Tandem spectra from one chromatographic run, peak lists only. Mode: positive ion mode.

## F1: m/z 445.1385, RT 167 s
86.0755 (8), 120.0517 (12), 127.0560 (12), 136.0432 (100), 137.0460 (12), 155.0440 (20), 217.0815 (26), 229.1001 (65), 230.1034 (8), 235.0880 (58), 236.0913 (7), 245.0705 (21), 263.0765 (19), 286.1066 (15), 383.1368 (56), 384.1396 (12), 399.1084 (31), 400.1109 (6)

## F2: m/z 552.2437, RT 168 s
86.0754 (22), 116.0426 (7), 120.0510 (6), 183.1062 (27), 211.0931 (30), 215.0875 (16), 217.0834 (5), 229.0999 (100), 230.0586 (14), 230.1030 (12), 244.0696 (5), 245.0666 (7), 324.1488 (33), 325.1530 (7), 326.1312 (10), 342.1594 (16), 439.1828 (8), 552.2432 (78)

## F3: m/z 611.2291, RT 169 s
84.0276 (5), 86.0792 (14), 101.0508 (7), 120.0573 (13), 169.1008 (27), 195.0754 (8), 197.0907 (29), 217.0906 (10), 229.1091 (6), 245.0659 (100), 246.0688 (14), 295.1301 (6), 296.1397 (18), 342.1157 (9), 395.1873 (11), 455.1777 (7), 492.2242 (5), 583.2092 (13)

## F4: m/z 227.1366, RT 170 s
84.0658 (2), 86.0809 (40), 87.0819 (3), 98.0728 (2), 112.0954 (2), 114.0726 (21), 115.0797 (2), 120.0674 (2), 123.0554 (2), 153.0778 (2), 154.1325 (12), 182.1252 (21), 183.1235 (3), 199.1446 (14), 200.1543 (4), 227.1370 (100)

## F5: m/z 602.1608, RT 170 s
86.0816 (11), 116.0497 (59), 120.0598 (23), 167.0521 (29), 217.0962 (87), 218.0972 (14), 229.1148 (18), 245.0862 (60), 246.0866 (11), 263.0948 (16), 340.0748 (74), 341.0775 (16), 360.1296 (100), 361.1314 (22), 459.1264 (48), 460.1329 (11), 487.1195 (31), 602.1646 (15)

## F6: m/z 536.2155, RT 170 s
195.0800 (5), 229.1153 (28), 308.1066 (6), 326.1511 (100), 327.1550 (17)

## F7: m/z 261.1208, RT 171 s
86.0832 (32), 114.0732 (8), 120.0626 (99), 121.0660 (10), 132.0580 (4), 188.1156 (17), 216.1055 (13), 233.1300 (31), 234.1321 (4), 261.1202 (100)

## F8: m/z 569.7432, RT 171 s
86.0836 (53), 120.0635 (42), 126.0354 (19), 167.0940 (19), 171.1225 (23), 184.0444 (26), 185.1369 (28), 195.0826 (33), 199.0771 (17), 213.1289 (35), 215.1062 (20), 217.1015 (40), 227.0679 (23), 229.1192 (43), 245.0786 (100), 342.1293 (23), 358.1473 (22), 455.1990 (16)

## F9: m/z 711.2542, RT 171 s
86.0827 (32), 120.0623 (35), 181.0694 (22), 183.1234 (22), 195.0820 (18), 226.0847 (16), 229.1226 (25), 230.0814 (18), 244.0935 (13), 245.0948 (15), 278.1072 (24), 296.1167 (23), 323.1227 (23), 331.1141 (36), 428.1505 (100), 429.1540 (27), 673.2356 (22), 698.2856 (19)

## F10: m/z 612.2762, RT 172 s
86.0854 (23), 120.0649 (24), 171.1273 (57), 174.0439 (91), 197.1034 (16), 199.0825 (27), 199.1187 (100), 217.1066 (30), 227.0734 (32), 245.0848 (55), 259.1221 (31), 287.1142 (63), 298.1760 (24), 342.1364 (28), 344.1382 (97), 345.1391 (18), 583.2494 (44), 584.2508 (17)

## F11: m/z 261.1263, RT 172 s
86.0841 (29), 113.0204 (5), 120.0648 (100), 121.0665 (11), 132.0641 (4), 148.0576 (6), 188.1188 (36), 216.1120 (18), 233.1385 (21), 261.1262 (91)

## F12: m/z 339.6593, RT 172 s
86.0850 (21), 116.0552 (91), 117.0584 (7), 156.0619 (6), 168.0589 (8), 183.0693 (8), 185.0840 (24), 186.0891 (5), 195.0675 (15), 212.0915 (100), 213.0940 (17), 223.0577 (9), 280.1451 (7), 325.1596 (21), 326.1673 (4)

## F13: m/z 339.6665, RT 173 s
83.0510 (4), 86.0876 (20), 116.0585 (89), 117.0622 (6), 167.0562 (5), 183.0723 (6), 185.0897 (19), 186.0919 (7), 195.0708 (14), 196.0738 (5), 212.0963 (100), 213.1006 (15), 223.0669 (9), 240.0909 (8), 323.1350 (4), 325.1692 (30)

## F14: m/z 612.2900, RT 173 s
86.0871 (43), 120.0675 (48), 169.1156 (34), 171.1313 (47), 174.0487 (87), 183.1304 (39), 195.0920 (35), 199.0871 (27), 199.1224 (60), 217.1091 (56), 227.0799 (39), 229.1300 (59), 230.0904 (37), 245.0913 (70), 259.1288 (40), 287.1193 (85), 344.1460 (100), 583.2620 (32)

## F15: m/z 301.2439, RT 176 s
84.0789 (69), 85.0787 (4), 85.1005 (5), 129.0996 (60), 130.0852 (30), 147.1094 (29), 155.1383 (5), 238.2153 (4), 283.2361 (6), 301.2439 (100)

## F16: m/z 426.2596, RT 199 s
86.0958 (20), 116.0668 (5), 184.1373 (5), 215.1379 (100), 216.1447 (11), 221.1057 (7), 229.1553 (4), 309.1794 (18), 310.1599 (8), 321.1650 (4), 424.2241 (12)

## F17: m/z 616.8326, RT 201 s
86.0957 (17), 180.0989 (48), 182.1134 (12), 199.1080 (27), 227.1022 (42), 229.1492 (14), 245.1303 (11), 251.1761 (42), 279.1700 (100), 280.1703 (13), 307.1643 (31), 344.1843 (79), 381.2155 (15), 404.2197 (14), 405.2189 (12), 445.2379 (20), 445.7430 (10), 490.2256 (10)

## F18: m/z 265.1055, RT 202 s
103.0592 (4), 107.0478 (5), 139.0482 (4), 140.0702 (4), 150.0577 (5), 152.0652 (7), 157.1760 (6), 166.0868 (3), 186.0926 (4), 197.1266 (3), 200.9429 (5), 205.1163 (8), 209.0906 (4), 210.1081 (10), 219.0959 (6), 243.0031 (4), 250.1301 (11), 265.1050 (100)

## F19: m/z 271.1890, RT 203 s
84.0805 (6), 88.0725 (5), 131.0603 (4), 132.0822 (5), 134.1027 (4), 135.1072 (6), 195.1376 (37), 228.1367 (5), 233.1224 (7), 237.1500 (5), 240.2383 (5), 255.0904 (5), 255.1621 (16), 256.2621 (8), 256.8926 (7), 269.0264 (4), 269.0731 (4), 271.1883 (100)

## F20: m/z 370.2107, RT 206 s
86.0971 (18), 132.0565 (7), 160.0210 (5), 160.0468 (16), 178.0588 (31), 183.1461 (8), 188.0462 (10), 194.1161 (7), 206.0558 (16), 229.1539 (83), 249.0885 (5), 273.0943 (9), 273.1335 (100), 274.1369 (7), 301.1295 (79), 302.1276 (11), 303.1331 (7), 305.0353 (8)

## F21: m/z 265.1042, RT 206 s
95.0829 (10), 146.1157 (11), 149.1332 (10), 162.1288 (9), 166.0779 (9), 182.0910 (10), 188.0998 (9), 193.0812 (9), 209.1138 (11), 215.0155 (9), 218.0997 (9), 220.1051 (12), 220.1277 (10), 223.0838 (9), 236.0943 (10), 252.1190 (11), 263.1413 (12), 265.1042 (100)

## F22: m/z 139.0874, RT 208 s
94.0645 (10), 96.0689 (6), 121.0732 (30), 139.0884 (100)

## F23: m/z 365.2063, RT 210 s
116.0735 (59), 139.0454 (80), 140.0553 (63), 143.0657 (53), 152.0421 (57), 178.0746 (67), 179.0767 (67), 217.1833 (75), 245.1982 (63), 252.1200 (100), 261.8326 (65), 262.2268 (65), 267.1024 (73), 283.1123 (73), 289.1131 (61), 292.0948 (55), 354.1056 (57), 363.2101 (57)

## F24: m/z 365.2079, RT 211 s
107.0037 (11), 123.0832 (9), 138.0502 (8), 152.0716 (10), 163.0716 (15), 165.1419 (8), 167.0117 (8), 195.1202 (12), 231.0594 (10), 252.0303 (9), 252.1109 (9), 282.1935 (8), 308.1316 (8), 318.2316 (8), 320.1611 (8), 337.2123 (9), 353.6816 (14), 365.2126 (100)

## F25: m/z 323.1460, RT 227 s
86.0961 (11), 120.0741 (9), 130.1310 (11), 165.1247 (9), 169.1262 (7), 176.1435 (10), 177.0263 (13), 189.0745 (8), 206.9300 (9), 236.0753 (7), 237.1789 (10), 251.1231 (7), 267.0940 (17), 285.0716 (15), 301.1067 (8), 317.1012 (17), 321.0695 (8), 323.1499 (100)

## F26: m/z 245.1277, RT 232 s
84.0459 (11), 98.0627 (18), 112.0892 (10), 117.0650 (10), 120.0781 (19), 124.0886 (7), 139.0143 (13), 154.0733 (24), 154.1047 (11), 172.1168 (14), 179.0147 (8), 181.0945 (10), 182.1018 (8), 201.0952 (13), 207.0583 (10), 223.0333 (11), 229.0934 (8), 245.1306 (100)

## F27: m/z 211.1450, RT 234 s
86.0974 (25), 95.0823 (2), 98.0595 (6), 138.1267 (7), 139.0402 (2), 146.0953 (2), 153.0633 (8), 154.0756 (12), 156.0476 (3), 166.1201 (3), 167.1626 (4), 171.0333 (3), 183.1511 (4), 193.1121 (2), 194.1153 (2), 194.1354 (2), 199.1009 (3), 211.1458 (100)

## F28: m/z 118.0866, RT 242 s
94.9407 (3), 118.0842 (100)

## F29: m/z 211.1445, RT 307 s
84.9586 (6), 86.0956 (27), 87.1018 (3), 98.0586 (9), 125.9800 (3), 128.0947 (4), 138.1291 (8), 144.0620 (5), 153.0681 (4), 154.0755 (20), 155.0776 (3), 174.0011 (3), 183.1420 (3), 185.1135 (5), 199.0626 (4), 201.0452 (3), 209.1210 (3), 211.1465 (100)

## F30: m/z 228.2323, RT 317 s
116.0022 (4), 117.9520 (4), 130.1217 (5), 144.9554 (6), 167.1791 (6), 173.1097 (7), 181.0940 (19), 195.1136 (7), 199.0609 (7), 200.1547 (5), 204.0558 (4), 211.1044 (4), 213.9202 (10), 214.1200 (10), 222.9816 (8), 224.9044 (5), 228.2352 (100)

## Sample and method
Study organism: Homo sapiens
Mass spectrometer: maXis
Study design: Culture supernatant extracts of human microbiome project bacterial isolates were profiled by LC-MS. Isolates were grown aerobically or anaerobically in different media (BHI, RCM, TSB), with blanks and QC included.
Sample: strain: Bifidobacterium angulatum F16 22; medium: tryptic soy broth; extract: SPE, 100% methanol elution; method: C18 reverse phase, positive ESI, maXis Impact HD; material: culture supernatant; setting: anaerobic
Title: HMP cultures full set
Repository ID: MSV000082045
